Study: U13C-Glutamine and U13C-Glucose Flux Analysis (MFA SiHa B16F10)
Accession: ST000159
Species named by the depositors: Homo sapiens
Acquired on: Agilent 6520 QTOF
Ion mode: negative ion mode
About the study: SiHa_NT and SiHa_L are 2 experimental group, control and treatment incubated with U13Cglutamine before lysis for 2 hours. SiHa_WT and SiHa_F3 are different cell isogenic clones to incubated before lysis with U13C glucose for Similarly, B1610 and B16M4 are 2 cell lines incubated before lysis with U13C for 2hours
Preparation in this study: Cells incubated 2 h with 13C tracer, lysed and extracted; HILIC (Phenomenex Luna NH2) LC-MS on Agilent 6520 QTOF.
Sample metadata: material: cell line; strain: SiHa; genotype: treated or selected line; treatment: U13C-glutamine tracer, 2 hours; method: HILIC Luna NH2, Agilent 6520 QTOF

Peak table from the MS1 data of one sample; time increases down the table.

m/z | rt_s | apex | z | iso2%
620.823 | 1287 | 1.2e3 | - | -
498.851 | 1287 | 1.1e3 | - | -
516.832 | 1289 | 2.0e3 | - | -
438.884 | 1289 | 1.7e3 | - | -
177.038 | 1289 | 1.4e3 | - | -
538.805 | 1289 | 1.3e3 | - | -
550.183 | 1289 | 1.0e3 | - | -
595.811 | 1290 | 2.6e3 | - | -
270.931 | 1290 | 1.8e3 | - | -
350.914 | 1290 | 1.5e3 | - | -
674.800 | 1290 | 1.3e3 | 1 | -
680.795 | 1290 | 1.3e3 | - | -
698.770 | 1290 | 1.2e3 | - | -
840.740 | 1290 | 1.1e3 | - | -
330.847 | 1291 | 2.0e3 | - | -
598.823 | 1291 | 1.7e3 | - | -
390.815 | 1291 | 1.0e3 | - | -
463.280 | 1291 | 9.8e2 | - | -
473.292 | 1291 | 9.7e2 | - | -
312.839 | 1292 | 1.0e3 | - | -
355.858 | 1292 | 9.8e2 | - | -
361.900 | 1293 | 1.2e3 | - | -
330.902 | 1294 | 1.8e3 | - | -
551.817 | 1294 | 1.3e3 | - | -
685.788 | 1294 | 1.3e3 | - | -
620.814 | 1294 | 1.2e3 | - | -
134.974 | 1294 | 1.1e3 | - | -
641.786 | 1294 | 9.9e2 | - | -
521.847 | 1295 | 2.6e3 | - | -
193.055 | 1295 | 1.5e3 | - | -
708.780 | 1295 | 1.4e3 | - | -
320.888 | 1296 | 1.8e3 | - | -
716.762 | 1296 | 1.6e3 | - | -
443.017 | 1296 | 1.3e3 | - | -
698.776 | 1296 | 1.1e3 | - | -
779.776 | 1296 | 1.0e3 | - | -
392.855 | 1296 | 9.8e2 | - | -
562.842 | 1297 | 2.1e3 | 1 | 38
581.943 | 1298 | 2.5e3 | - | -
444.950 | 1298 | 1.1e3 | - | -
